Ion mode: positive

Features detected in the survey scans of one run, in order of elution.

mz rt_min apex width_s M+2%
323.081 7.49 3.6e1 3 -
143.955 7.49 9.1e0 5 -
129.955 7.49 4.1e0 7 -
100.509 7.50 2.1e1 10 -
139.989 7.50 1.6e1 8 -
111.985 7.51 1.8e1 4 -
114.970 7.51 1.7e1 8 -
102.015 7.51 9.5e0 4 -
182.974 7.52 1.8e1 6 -
110.022 7.53 2.4e1 5 -
223.978 7.53 4.1e0 4 -
308.092 7.54 2.5e1 5 -
376.311 7.55 3.6e1 4 -
159.116 7.55 3.0e1 5 -
147.115 7.55 1.6e1 4 -
137.991 7.55 6.9e0 4 -
767.303 7.55 6.1e0 3 -
177.129 7.56 3.5e1 5 -
167.142 7.56 1.9e1 6 -
179.145 7.56 1.1e1 3 -
449.266 7.56 9.1e0 5 -
771.347 7.56 7.1e0 5 -
348.270 7.57 2.9e1 4 -
481.314 7.57 1.9e1 4 -
251.076 7.57 1.1e1 5 -
615.295 7.57 9.1e0 4 -
110.518 7.57 4.1e0 4 -
145.962 7.57 4.1e0 4 -
147.122 7.58 1.7e1 4 -
151.111 7.58 1.2e1 5 -
163.109 7.58 7.8e0 2 -
111.076 7.58 5.1e0 2 -
145.928 7.59 1.0e1 4 -
388.157 7.59 1.0e1 4 -
313.238 7.59 7.1e0 4 -
144.985 7.59 4.1e0 5 -
158.002 7.60 1.5e1 7 -
176.979 7.60 4.1e0 5 -
724.407 7.60 4.1e0 5 -
110.019 7.61 2.5e1 12 -
112.515 7.61 1.0e1 9 -
102.011 7.61 7.1e0 5 -
111.521 7.62 1.5e1 4 -
143.962 7.62 1.2e1 3 -
717.429 7.63 1.3e1 4 -
159.967 7.63 9.1e0 4 -
102.125 7.64 5.1e0 6 -
187.955 7.64 4.1e0 3 -
387.168 7.64 2.9e1 5 -
111.987 7.64 1.6e1 4 -
480.220 7.65 1.7e1 4 -
162.139 7.66 3.3e1 4 -
133.103 7.66 2.9e1 4 -
135.121 7.66 2.6e1 6 -
119.085 7.66 2.5e1 4 -
600.314 7.66 2.4e1 3 -
158.005 7.66 1.5e1 6 -
167.146 7.66 1.3e1 5 -
137.096 7.66 7.1e0 4 -
237.152 7.67 2.0e1 3 -
105.072 7.67 1.3e1 5 -
467.293 7.67 1.1e1 3 -
486.252 7.67 9.1e0 3 -
165.990 7.67 6.1e0 6 -
117.935 7.67 6.1e0 5 -
101.072 7.67 4.1e0 6 -
109.105 7.68 6.1e0 7 -
121.100 7.69 1.4e1 4 -
198.156 7.69 1.3e1 6 -
123.080 7.69 4.1e0 4 -
239.065 7.70 9.1e0 3 -
139.986 7.70 1.4e1 7 -
143.959 7.70 1.1e1 5 -
140.999 7.71 6.1e0 4 -
131.963 7.71 5.1e0 3 -
187.964 7.72 6.1e0 5 -
139.022 7.73 4.1e0 5 -
130.010 7.74 1.0e1 6 -
119.081 7.74 7.9e0 4 -
184.979 7.76 1.1e1 4 -
103.955 7.76 3.0e0 3 -
115.963 7.77 2.1e1 4 -
111.982 7.77 1.9e1 10 -
241.883 7.77 1.7e1 3 -
114.085 7.77 4.1e0 4 -
277.210 7.77 3.0e0 4 -
124.959 7.78 5.1e0 3 -
145.928 7.79 1.8e1 5 -
449.264 7.79 1.2e1 4 -
306.893 7.80 3.0e0 4 -
159.965 7.80 2.2e1 8 -
113.016 7.81 5.1e0 4 -
112.520 7.82 7.1e0 3 -
113.020 7.82 6.1e0 8 -
154.994 7.83 2.0e1 2 -
111.519 7.83 1.2e1 7 -
417.230 7.83 5.1e0 5 -
115.968 7.84 1.6e1 14 -
147.966 7.84 5.1e0 8 -
171.994 7.85 1.7e1 4 -
112.962 7.85 1.4e1 5 -
116.981 7.85 5.1e0 4 -
115.964 7.86 1.9e1 10 -
184.975 7.86 1.6e1 4 -
109.101 7.86 6.2e0 3 -
156.965 7.86 1.5e1 7 -
417.279 7.86 3.0e0 4 -
427.105 7.86 3.0e0 5 -
143.040 7.87 5.1e0 3 -
153.989 7.87 4.5e0 4 -
111.986 7.89 2.4e1 4 -
167.987 7.89 3.0e0 7 -
531.298 7.90 3.9e1 6 -
679.255 7.90 9.1e0 6 -
738.139 7.90 4.1e0 3 -
283.241 7.91 1.8e1 4 -
112.957 7.91 1.7e1 5 -
199.991 7.91 9.1e0 6 -
114.076 7.91 7.1e0 6 -
299.240 7.92 1.8e1 4 -
154.992 7.93 2.0e1 4 -
114.974 7.93 8.1e0 4 -
101.070 7.93 5.1e0 4 -
607.291 7.94 1.4e1 3 -
139.990 7.95 1.9e1 14 -
139.016 7.95 4.1e0 4 -
100.510 7.96 2.1e1 19 -
184.978 7.97 1.2e1 5 -
116.981 7.97 5.1e0 3 -
167.987 7.97 3.0e0 7 -
131.971 7.97 5.1e0 4 -
199.986 7.98 8.1e0 13 -
182.990 7.99 1.8e1 4 -
114.971 7.99 1.1e1 5 -
112.518 7.99 1.0e1 5 -
144.987 7.99 5.1e0 5 -
110.018 8.02 3.0e1 11 -
258.890 8.02 1.2e1 7 -
131.975 8.02 7.1e0 6 -
102.506 8.02 5.1e0 5 -
559.193 8.02 4.1e0 4 -
145.938 8.03 1.6e1 6 -
142.960 8.03 8.1e0 6 -
125.963 8.04 6.1e0 4 -
102.087 8.04 5.1e0 5 -
111.981 8.05 2.5e1 11 -
637.213 8.05 7.1e0 3 -
299.254 8.06 1.2e1 5 -
100.009 8.06 1.1e1 6 -
113.014 8.06 9.1e0 14 -
110.016 8.07 2.4e1 2 -
159.965 8.07 1.6e1 11 -
130.007 8.07 7.1e0 4 -
129.951 8.07 5.1e0 9 -
139.990 8.08 1.7e1 5 -
140.996 8.08 1.2e1 6 -
102.032 8.08 5.2e0 4 -
139.985 8.08 1.9e1 6 -
110.020 8.12 2.5e1 3 -
169.975 8.13 2.6e1 4 -
102.021 8.13 6.1e0 5 -
187.975 8.13 4.1e0 3 -
155.964 8.13 3.0e0 5 -
158.006 8.14 1.8e1 7 -
142.981 8.15 8.0e0 3 -
115.967 8.16 2.1e1 14 -
111.986 8.16 1.7e1 6 -
130.004 8.16 1.1e1 7 -
144.977 8.16 4.3e0 2 -
111.520 8.18 1.4e1 12 -
171.994 8.18 1.3e1 5 -
124.952 8.19 3.0e0 7 -
228.193 8.19 1.7e1 4 -
143.039 8.19 7.1e0 4 -
127.975 8.19 4.0e0 3 -
417.246 8.20 3.0e0 6 -
142.962 8.21 8.2e0 3 -
143.963 8.22 1.5e1 3 -
110.018 8.23 3.4e1 6 -
112.519 8.23 1.0e1 9 -
159.965 8.25 2.1e1 6 -
171.993 8.26 1.6e1 5 -
303.881 8.26 1.3e1 6 -
228.197 8.27 3.7e1 4 -
127.956 8.27 4.1e0 6 -
169.975 8.28 1.5e1 3 -
184.984 8.30 1.6e1 6 -
156.962 8.30 1.3e1 5 -
131.976 8.31 5.1e0 6 -
101.014 8.31 3.0e0 9 -
139.988 8.32 2.1e1 2 -
126.952 8.34 6.1e0 8 -
124.957 8.34 5.1e0 5 -
101.072 8.35 6.1e0 4 -
193.159 8.35 5.8e0 8 -
158.000 8.35 2.0e1 3 -
114.082 8.36 4.1e0 4 -
165.987 8.37 7.7e0 2 -
126.964 8.38 7.2e0 4 -
111.983 8.39 2.8e1 14 -
